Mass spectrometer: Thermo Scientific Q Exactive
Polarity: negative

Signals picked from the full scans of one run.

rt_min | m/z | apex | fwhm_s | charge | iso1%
13.09 | 189.041 | 7.3e5 | 30 | - | -
13.09 | 85.030 | 5.3e5 | 12 | - | -
13.09 | 132.868 | 4.6e5 | 10 | - | -
13.09 | 176.019 | 4.3e5 | 10 | - | -
13.09 | 111.009 | 3.9e5 | 12 | - | -
13.09 | 235.992 | 3.7e5 | 10 | - | -
13.09 | 272.089 | 3.6e5 | 13 | - | -
13.09 | 299.025 | 3.0e5 | 12 | - | -
13.09 | 99.926 | 2.5e5 | 32 | - | -
13.09 | 239.998 | 2.4e5 | 10 | - | -
13.09 | 134.865 | 2.3e5 | 12 | - | -
13.09 | 353.078 | 2.2e5 | 11 | - | -
13.12 | 613.141 | 1.5e6 | 8 | 1 | 21
13.12 | 321.088 | 1.4e6 | 12 | 1 | 7
13.12 | 157.014 | 3.4e5 | 8 | - | -
13.12 | 165.019 | 2.7e5 | 56 | - | -
13.12 | 247.094 | 2.6e5 | 8 | - | -
13.15 | 571.068 | 1.5e6 | 10 | 1 | 12
13.15 | 127.051 | 1.0e6 | 13 | 1 | 6
13.15 | 227.065 | 6.5e5 | 12 | - | -
13.15 | 568.058 | 4.7e5 | 10 | 1 | 27
13.15 | 158.939 | 3.5e5 | 20 | - | -
13.15 | 587.030 | 3.4e5 | 10 | - | -
13.15 | 189.052 | 2.9e5 | 13 | - | -
13.15 | 432.558 | 2.7e5 | 10 | 2 | 38
13.15 | 167.044 | 2.6e5 | 15 | - | -
13.18 | 252.486 | 4.0e5 | 10 | - | -
13.18 | 115.921 | 3.8e5 | 20 | - | -
13.18 | 156.028 | 3.3e5 | 12 | - | -
13.18 | 505.979 | 2.9e5 | 10 | - | -
13.18 | 447.091 | 2.0e5 | 8 | - | -
13.20 | 129.056 | 7.6e5 | 319 | - | -
13.20 | 354.062 | 7.0e5 | 10 | 1 | 11
13.20 | 117.929 | 3.0e5 | 30 | - | -
13.20 | 249.987 | 2.4e5 | 15 | - | -
13.20 | 208.058 | 2.2e5 | 12 | - | -
13.23 | 378.098 | 2.7e5 | 8 | - | -
13.23 | 227.087 | 2.7e5 | 337 | - | -
13.23 | 140.964 | 2.3e5 | 22 | - | -
13.23 | 343.092 | 2.2e5 | 8 | - | -
13.23 | 195.906 | 2.0e5 | 22 | - | -
13.26 | 194.906 | 1.4e6 | 22 | - | -
13.26 | 146.966 | 9.9e5 | 10 | - | -
13.26 | 248.072 | 5.2e5 | 19 | - | -
13.26 | 201.026 | 4.0e5 | 71 | 1 | 11
13.26 | 235.954 | 3.4e5 | 20 | - | -
13.26 | 236.953 | 2.9e5 | 22 | - | -
13.26 | 278.001 | 2.4e5 | 8 | - | -
13.26 | 141.072 | 2.2e5 | 14 | - | -
13.26 | 416.145 | 2.1e5 | 19 | - | -
13.29 | 186.038 | 5.6e5 | 15 | - | -
13.29 | 137.892 | 2.4e5 | 7 | - | -
13.29 | 104.070 | 2.1e5 | 15 | - | -
13.32 | 75.009 | 1.2e6 | 322 | - | -
13.32 | 338.067 | 8.6e5 | 10 | - | -
13.34 | 171.006 | 1.3e6 | 15 | 1 | 6
13.34 | 333.060 | 1.0e6 | 8 | 1 | 12
13.34 | 289.010 | 9.4e5 | 8 | 2 | 18
13.34 | 323.029 | 8.8e5 | 15 | 1 | 10
13.34 | 296.052 | 6.3e5 | 8 | - | -
13.34 | 429.105 | 2.6e5 | 7 | - | -
13.34 | 313.974 | 2.3e5 | 8 | - | -
13.34 | 104.069 | 2.1e5 | 15 | - | -
13.37 | 166.015 | 1.6e6 | 19 | 1 | 8
13.37 | 122.025 | 7.2e5 | 19 | 1 | 7
13.37 | 205.035 | 6.6e5 | 14 | 1 | 11
13.37 | 535.085 | 6.1e5 | 10 | 2 | 34
13.37 | 300.049 | 3.8e5 | 15 | - | -
13.37 | 214.148 | 2.7e5 | 8 | - | -
13.40 | 110.985 | 1.0e6 | 15 | - | -
13.40 | 174.993 | 1.0e6 | 127 | 1 | 5
13.40 | 540.054 | 5.8e5 | 10 | 1 | 19
13.40 | 169.985 | 2.5e5 | 17 | - | -
13.40 | 166.975 | 2.0e5 | 17 | - | -
13.43 | 174.088 | 1.6e6 | 12 | 1 | 5
13.43 | 337.083 | 1.5e6 | 10 | 1 | 10
13.43 | 131.083 | 1.1e6 | 12 | 1 | 6
13.43 | 318.096 | 5.7e5 | 8 | - | -
13.43 | 234.976 | 4.0e5 | 130 | - | -
13.43 | 132.982 | 3.7e5 | 45 | - | -
13.43 | 244.113 | 3.5e5 | 176 | - | -
13.43 | 103.040 | 3.4e5 | 280 | - | -
13.43 | 131.046 | 2.6e5 | 25 | - | -
13.43 | 135.040 | 2.5e5 | 25 | - | -
13.46 | 275.078 | 2.0e5 | 12 | - | -
13.49 | 275.125 | 9.7e5 | 8 | 1 | 11
13.49 | 445.053 | 5.4e5 | 8 | - | -
13.49 | 402.995 | 2.7e5 | 32 | - | -
13.49 | 187.109 | 2.2e5 | 10 | - | -
13.51 | 335.025 | 1.1e6 | 8 | 2 | 26
13.51 | 639.105 | 1.1e6 | 8 | 2 | 50
13.51 | 668.564 | 1.1e6 | 8 | 1 | 48
13.51 | 667.567 | 1.1e6 | 8 | - | -
13.51 | 273.002 | 1.0e6 | 12 | 1 | 6
13.51 | 158.939 | 9.1e5 | 8 | - | -
13.51 | 689.047 | 8.9e5 | 10 | 1 | 30
13.51 | 640.104 | 7.4e5 | 8 | 2 | 52
13.51 | 247.971 | 6.0e5 | 19 | 1 | 11
13.51 | 344.020 | 4.4e5 | 10 | - | -
13.51 | 633.128 | 2.9e5 | 10 | 1 | 29
13.51 | 336.025 | 2.6e5 | 8 | - | -
13.51 | 679.055 | 2.2e5 | 7 | 2 | 45
13.51 | 345.017 | 2.2e5 | 8 | - | -
13.54 | 481.001 | 1.6e6 | 12 | 1 | 17
13.54 | 742.069 | 8.2e5 | 12 | 1 | 25
13.54 | 574.033 | 3.2e5 | 8 | 2 | 37
13.54 | 586.527 | 3.0e5 | 5 | 1 | 35
13.54 | 575.031 | 2.7e5 | 8 | 2 | 50
13.54 | 678.055 | 2.3e5 | 8 | 2 | 54
13.57 | 425.081 | 1.1e6 | 13 | 1 | 16
13.57 | 541.022 | 8.0e5 | 12 | 1 | 19
13.57 | 259.023 | 4.9e5 | 15 | 1 | 10
13.57 | 362.051 | 2.4e5 | 8 | - | -
13.59 | 265.043 | 9.7e5 | 12 | - | -
13.59 | 466.107 | 5.9e5 | 8 | 1 | 16
13.59 | 262.033 | 2.2e5 | 10 | - | -
13.63 | 236.953 | 2.0e5 | 10 | - | -
13.65 | 125.900 | 3.3e5 | 15 | - | -
13.65 | 242.052 | 2.7e5 | 7 | - | -
13.68 | 194.030 | 1.2e6 | 22 | - | -
13.68 | 136.892 | 1.1e6 | 7 | - | -
13.68 | 111.009 | 9.0e5 | 24 | 1 | 6
13.68 | 106.041 | 4.3e5 | 7 | - | -
13.68 | 135.895 | 4.1e5 | 7 | - | -
13.68 | 98.967 | 3.2e5 | 10 | - | -
13.68 | 161.046 | 3.2e5 | 14 | - | -
13.68 | 132.868 | 2.4e5 | 7 | - | -
13.71 | 119.017 | 1.0e6 | 85 | - | -
13.71 | 277.033 | 6.1e5 | 8 | - | -
13.73 | 239.017 | 1.1e6 | 27 | 1 | 8
13.73 | 96.933 | 6.0e5 | 13 | - | -
13.73 | 482.962 | 3.0e5 | 22 | - | -
13.73 | 187.996 | 2.6e5 | 29 | - | -
13.73 | 603.966 | 2.3e5 | 15 | - | -
13.73 | 184.986 | 2.2e5 | 17 | - | -
13.76 | 197.895 | 5.1e5 | 18 | - | -
13.76 | 97.007 | 5.0e5 | 12 | - | -
13.76 | 254.959 | 3.1e5 | 25 | - | -
13.76 | 178.884 | 2.6e5 | 17 | - | -
13.76 | 194.901 | 2.5e5 | 18 | - | -
13.76 | 296.983 | 2.3e5 | 13 | - | -
13.79 | 353.150 | 1.6e6 | 12 | - | -
13.79 | 451.127 | 1.1e6 | 12 | - | -
13.79 | 74.025 | 8.4e5 | 15 | - | -
13.79 | 314.906 | 7.1e5 | 32 | - | -
13.79 | 412.167 | 2.9e5 | 12 | - | -
13.79 | 549.103 | 2.8e5 | 12 | - | -
13.79 | 198.983 | 2.0e5 | 83 | - | -
13.82 | 123.902 | 9.5e5 | 157 | - | -
13.82 | 390.901 | 4.6e5 | 17 | - | -
13.82 | 158.925 | 3.1e5 | 18 | - | -
13.82 | 78.981 | 2.9e5 | 12 | - | -
13.82 | 352.146 | 2.6e5 | 12 | - | -
13.82 | 196.951 | 2.4e5 | 18 | - | -
13.85 | 412.883 | 4.5e5 | 29 | - | -
13.85 | 132.946 | 3.8e5 | 37 | - | -
13.87 | 96.940 | 1.5e6 | 17 | - | -
13.87 | 97.000 | 1.3e6 | 12 | - | -
13.87 | 97.006 | 5.9e5 | 15 | - | -
13.87 | 96.932 | 5.8e5 | 15 | - | -
13.87 | 334.880 | 2.8e5 | 32 | - | -
13.87 | 88.988 | 2.2e5 | 87 | - | -
13.90 | 198.918 | 3.0e5 | 30 | - | -
13.93 | 125.900 | 2.8e5 | 30 | - | -
13.96 | 78.937 | 2.4e5 | 17 | - | -
13.99 | 76.970 | 2.4e5 | 30 | - | -
14.02 | 106.041 | 3.1e5 | 7 | - | -
14.02 | 423.030 | 2.9e5 | 20 | 1 | 15
14.02 | 211.001 | 2.7e5 | 17 | - | -
14.04 | 74.025 | 6.9e5 | 15 | - | -
14.04 | 237.989 | 4.2e5 | 15 | - | -
14.04 | 346.987 | 2.9e5 | 29 | - | -
14.07 | 96.939 | 1.4e6 | 27 | - | -
14.07 | 78.936 | 2.1e5 | 33 | - | -
14.16 | 97.001 | 5.4e5 | 10 | - | -
14.18 | 96.933 | 3.2e5 | 7 | - | -
14.24 | 97.000 | 8.4e5 | 13 | - | -
14.27 | 97.007 | 2.8e5 | 22 | - | -
14.30 | 74.025 | 5.6e5 | 83 | - | -
14.30 | 106.041 | 2.9e5 | 12 | - | -
14.38 | 97.001 | 4.2e5 | 5 | - | -
14.41 | 122.985 | 3.4e5 | 12 | - | -
14.43 | 73.029 | 5.3e5 | 229 | - | -
14.43 | 159.965 | 4.8e5 | 182 | - | -
14.43 | 378.013 | 3.5e5 | 34 | - | -
14.43 | 96.940 | 3.4e5 | 20 | - | -
14.43 | 218.036 | 2.8e5 | 34 | - | -
14.43 | 242.198 | 2.6e5 | 17 | - | -
14.49 | 122.985 | 3.9e5 | 28 | - | -
14.49 | 241.960 | 2.6e5 | 38 | - | -
14.49 | 362.039 | 2.2e5 | 39 | - | -
14.52 | 324.083 | 3.1e5 | 37 | - | -
14.52 | 425.146 | 3.1e5 | 25 | 1 | 16
14.52 | 125.900 | 2.8e5 | 39 | - | -
14.55 | 244.059 | 8.2e5 | 37 | - | -
14.55 | 182.059 | 4.3e5 | 38 | - | -
14.55 | 242.203 | 2.1e5 | 15 | - | -
14.57 | 96.933 | 2.2e5 | 39 | - | -
14.60 | 337.002 | 4.5e5 | 20 | 1 | 12
14.63 | 96.939 | 6.1e5 | 27 | - | -
14.77 | 96.940 | 4.2e5 | 15 | - | -
14.86 | 97.000 | 5.6e5 | 21 | - | -
14.97 | 96.977 | 2.1e5 | 21 | - | -
15.03 | 106.041 | 3.3e5 | 4 | - | -
15.09 | 97.000 | 4.7e5 | 8 | - | -
15.09 | 96.999 | 2.8e5 | 2 | - | -
15.13 | 96.939 | 4.4e5 | 1 | - | -
15.18 | 119.017 | 1.5e6 | 145 | - | -
15.21 | 96.939 | 4.3e5 | 5 | - | -
15.24 | 97.001 | 4.1e5 | 4 | - | -
15.26 | 96.977 | 2.2e5 | 5 | - | -
15.28 | 96.939 | 4.2e5 | 9 | - | -
15.30 | 195.906 | 2.4e5 | 66 | 1 | 14
15.30 | 97.000 | 4.2e5 | 3 | - | -
15.36 | 76.970 | 3.4e5 | 131 | - | -
15.41 | 132.868 | 4.4e5 | 19 | - | -
15.43 | 235.954 | 3.3e5 | 45 | - | -
15.47 | 96.939 | 4.4e5 | 2 | - | -
15.47 | 134.865 | 2.5e5 | 20 | - | -
15.49 | 97.001 | 3.8e5 | 7 | - | -
15.50 | 96.939 | 4.2e5 | 2 | - | -
15.51 | 97.000 | 4.2e5 | 2 | - | -
15.56 | 96.939 | 4.5e5 | 2 | - | -
15.59 | 96.999 | 4.3e5 | 3 | - | -
15.59 | 96.939 | 4.9e5 | 3 | - | -
15.60 | 125.900 | 3.4e5 | 62 | - | -
15.62 | 96.939 | 5.0e5 | 3 | - | -
15.66 | 96.940 | 4.3e5 | 3 | - | -
15.68 | 97.000 | 5.6e5 | 4 | - | -
15.69 | 96.939 | 5.4e5 | 2 | - | -
15.75 | 96.999 | 3.7e5 | 2 | - | -
15.76 | 96.933 | 2.3e5 | 4 | - | -
15.77 | 134.047 | 2.2e5 | 125 | - | -
15.79 | 97.006 | 2.7e5 | 14 | - | -
15.80 | 96.939 | 6.9e5 | 2 | - | -
15.83 | 97.000 | 7.4e5 | 5 | - | -
15.88 | 97.000 | 7.7e5 | 8 | - | -
15.90 | 96.940 | 7.6e5 | 2 | - | -
15.90 | 96.932 | 2.5e5 | 2 | - | -
15.90 | 197.895 | 2.2e5 | 65 | - | -
15.93 | 96.939 | 8.2e5 | 6 | - | -
15.94 | 106.041 | 2.4e5 | 2 | - | -
15.95 | 97.001 | 7.4e5 | 2 | - | -
15.97 | 96.933 | 2.9e5 | 4 | - | -
15.97 | 314.906 | 3.7e5 | 69 | - | -
15.97 | 97.006 | 3.0e5 | 2 | - | -
15.99 | 122.033 | 2.1e5 | 3 | - | -
16.00 | 96.934 | 2.7e5 | 2 | - | -
16.01 | 97.007 | 2.7e5 | 3 | - | -
16.02 | 96.933 | 3.1e5 | 3 | - | -
16.03 | 98.974 | 4.9e5 | 72 | - | -
16.03 | 176.936 | 1.5e6 | 59 | - | -
16.04 | 136.892 | 7.2e5 | 1 | - | -
16.04 | 132.946 | 4.0e5 | 2 | - | -
16.04 | 98.967 | 3.9e5 | 1 | - | -
16.04 | 97.006 | 3.0e5 | 5 | - | -
16.04 | 135.895 | 2.6e5 | 1 | - | -
16.04 | 97.000 | 8.6e5 | 10 | - | -
16.05 | 412.883 | 2.6e5 | 45 | - | -
16.05 | 97.007 | 2.1e5 | 2 | - | -
16.05 | 125.900 | 2.0e5 | 5 | - | -
16.05 | 254.959 | 2.0e5 | 67 | - | -
16.07 | 292.924 | 8.0e5 | 42 | - | -
16.07 | 96.940 | 7.2e5 | 2 | - | -
16.08 | 122.033 | 2.3e5 | 4 | - | -
16.08 | 101.024 | 5.7e5 | 173 | - | -
16.08 | 98.972 | 3.8e5 | 35 | - | -
16.09 | 96.939 | 8.5e5 | 7 | - | -
16.09 | 96.933 | 2.7e5 | 2 | - | -
16.10 | 194.937 | 2.7e5 | 62 | - | -
16.12 | 122.033 | 2.1e5 | 5 | - | -
16.12 | 97.000 | 6.6e5 | 2 | - | -
16.14 | 96.940 | 7.2e5 | 3 | - | -
16.15 | 97.006 | 3.0e5 | 10 | - | -
16.16 | 120.038 | 5.9e5 | 389 | - | -
16.18 | 334.880 | 2.3e5 | 54 | - | -
16.19 | 147.030 | 3.4e5 | 37 | 1 | 9
16.20 | 97.001 | 7.1e5 | 3 | - | -
16.20 | 222.135 | 4.7e5 | 30 | - | -
16.20 | 96.933 | 3.0e5 | 8 | - | -
16.23 | 119.017 | 1.2e6 | 6 | - | -
16.24 | 122.033 | 2.2e5 | 6 | 1 | 13
16.25 | 97.000 | 7.8e5 | 6 | - | -
16.28 | 96.940 | 7.6e5 | 5 | - | -
16.28 | 97.001 | 6.0e5 | 1 | - | -
16.29 | 96.933 | 2.6e5 | 7 | - | -
16.31 | 96.940 | 4.3e5 | 1 | - | -
16.32 | 97.000 | 7.5e5 | 3 | - | -
16.33 | 115.040 | 9.9e5 | 345 | - | -
16.33 | 96.939 | 7.2e5 | 2 | - | -
16.33 | 97.007 | 2.4e5 | 1 | - | -
16.35 | 97.006 | 2.5e5 | 2 | - | -
16.36 | 76.970 | 2.4e5 | 10 | - | -
16.39 | 97.006 | 2.4e5 | 3 | - | -
16.40 | 96.932 | 2.1e5 | 1 | - | -
16.41 | 96.940 | 4.0e5 | 3 | - | -
16.42 | 96.933 | 2.5e5 | 2 | - | -
16.44 | 122.033 | 2.4e5 | 5 | - | -
16.45 | 96.939 | 6.5e5 | 3 | - | -
16.45 | 97.006 | 2.3e5 | 3 | - | -
16.47 | 97.006 | 2.0e5 | 4 | - | -
16.47 | 97.001 | 5.9e5 | 3 | - | -
16.47 | 314.881 | 2.7e5 | 45 | - | -
16.47 | 96.933 | 2.4e5 | 2 | - | -
16.50 | 97.000 | 6.3e5 | 4 | - | -
16.51 | 96.933 | 2.3e5 | 1 | - | -
16.52 | 254.914 | 8.6e5 | 62 | - | -
16.52 | 96.939 | 5.7e5 | 4 | - | -
16.55 | 96.933 | 2.0e5 | 4 | - | -
16.56 | 97.000 | 5.9e5 | 2 | - | -
16.58 | 96.939 | 5.9e5 | 3 | - | -
16.61 | 97.001 | 5.9e5 | 5 | - | -
16.61 | 83.025 | 3.7e5 | 30 | - | -
16.61 | 97.006 | 2.1e5 | 4 | - | -
16.62 | 120.035 | 4.1e5 | 192 | - | -
16.64 | 96.939 | 5.5e5 | 3 | - | -
16.65 | 274.873 | 4.0e5 | 27 | - | -
16.65 | 96.939 | 5.5e5 | 3 | - | -
16.66 | 96.934 | 2.0e5 | 3 | - | -
16.68 | 97.000 | 5.4e5 | 1 | - | -
16.69 | 252.924 | 2.8e5 | 31 | - | -
16.70 | 272.884 | 3.3e5 | 21 | - | -
16.70 | 294.994 | 2.0e5 | 25 | - | -
16.70 | 97.000 | 4.8e5 | 2 | - | -
16.71 | 119.017 | 1.4e6 | 33 | - | -
16.71 | 195.906 | 2.9e5 | 21 | 1 | 13
16.72 | 156.998 | 4.8e5 | 199 | - | -
16.72 | 96.939 | 5.4e5 | 3 | - | -
16.73 | 156.005 | 3.3e5 | 199 | - | -
16.74 | 95.980 | 3.7e5 | 177 | - | -
16.74 | 76.970 | 3.1e5 | 23 | - | -
16.77 | 235.954 | 3.5e5 | 4 | - | -
16.78 | 96.940 | 4.6e5 | 4 | - | -
16.79 | 96.977 | 2.4e5 | 8 | - | -
16.79 | 97.000 | 5.1e5 | 7 | - | -
16.80 | 156.001 | 6.9e5 | 202 | - | -
16.80 | 140.962 | 8.3e5 | 2 | - | -
16.83 | 140.966 | 9.4e5 | 2 | - | -
16.83 | 73.029 | 4.4e5 | 1 | - | -
16.84 | 141.081 | 8.4e5 | 3 | - | -
16.84 | 100.986 | 7.8e5 | 12 | - | -
16.84 | 140.952 | 9.9e5 | 2 | - | -
16.84 | 96.939 | 4.1e5 | 5 | - | -
16.85 | 131.091 | 2.4e5 | 10 | - | -
16.85 | 116.973 | 8.5e5 | 3 | - | -
16.86 | 162.960 | 7.4e5 | 7 | - | -
16.86 | 298.932 | 5.5e5 | 10 | - | -
16.87 | 144.975 | 5.4e5 | 12 | - | -
16.87 | 188.939 | 3.4e5 | 7 | - | -
16.87 | 276.950 | 2.6e5 | 7 | - | -
16.87 | 105.038 | 8.2e5 | 20 | - | -
16.87 | 97.001 | 3.0e5 | 6 | - | -
16.88 | 240.947 | 3.5e5 | 8 | - | -
16.88 | 220.945 | 3.2e5 | 7 | - | -
16.88 | 126.905 | 1.6e6 | 10 | - | -
16.88 | 270.943 | 9.7e5 | 7 | - | -
16.88 | 310.935 | 4.0e5 | 6 | - | -
16.88 | 228.932 | 3.3e5 | 6 | - | -
16.88 | 158.939 | 3.1e5 | 3 | - | -
16.89 | 116.929 | 1.5e6 | 5 | - | -
16.89 | 120.035 | 4.4e5 | 15 | - | -
16.89 | 196.983 | 2.7e5 | 13 | - | -
16.90 | 154.947 | 3.2e5 | 5 | - | -
16.90 | 76.970 | 3.0e5 | 6 | - | -
16.90 | 306.919 | 2.0e5 | 5 | - | -
16.90 | 145.971 | 2.0e5 | 3 | - | -
16.91 | 106.041 | 1.1e6 | 4 | - | -
16.91 | 101.981 | 8.9e5 | 4 | - | -
16.91 | 115.076 | 3.2e5 | 17 | - | -
16.91 | 179.976 | 2.7e5 | 11 | - | -
16.91 | 262.955 | 8.1e5 | 11 | - | -
16.91 | 384.951 | 2.7e5 | 6 | - | -
16.91 | 302.948 | 2.6e5 | 7 | - | -
16.91 | 281.108 | 2.0e5 | 3 | - | -
16.92 | 352.946 | 1.0e6 | 9 | 1 | 6
16.92 | 200.955 | 7.3e5 | 24 | - | -
16.92 | 258.987 | 6.0e5 | 12 | - | -
16.92 | 344.959 | 6.0e5 | 20 | - | -
16.92 | 304.940 | 5.0e5 | 10 | - | -
16.92 | 261.979 | 3.0e5 | 10 | - | -
16.92 | 392.938 | 2.6e5 | 6 | - | -
16.92 | 172.958 | 1.6e6 | 5 | - | -
16.92 | 434.949 | 8.7e5 | 9 | - | -
16.92 | 235.954 | 2.7e5 | 4 | - | -
16.93 | 196.994 | 4.7e5 | 8 | - | -
16.93 | 412.967 | 3.1e5 | 7 | - | -
16.93 | 181.086 | 2.9e5 | 6 | - | -
16.93 | 173.957 | 2.2e5 | 4 | - | -
16.93 | 232.979 | 4.4e5 | 5 | - | -
16.93 | 380.935 | 3.8e5 | 11 | - | -
16.93 | 82.003 | 2.8e5 | 4 | - | -
16.94 | 74.024 | 2.4e5 | 2 | - | -
16.95 | 283.961 | 2.5e5 | 3 | - | -
16.95 | 330.964 | 2.2e5 | 6 | - | -
16.95 | 622.917 | 2.1e5 | 3 | - | -
16.95 | 89.024 | 1.4e6 | 3 | - | -
16.95 | 386.943 | 6.0e5 | 14 | - | -
16.95 | 73.029 | 4.5e5 | 19 | - | -
16.96 | 222.914 | 1.1e6 | 4 | - | -
16.97 | 136.991 | 2.6e5 | 53 | - | -
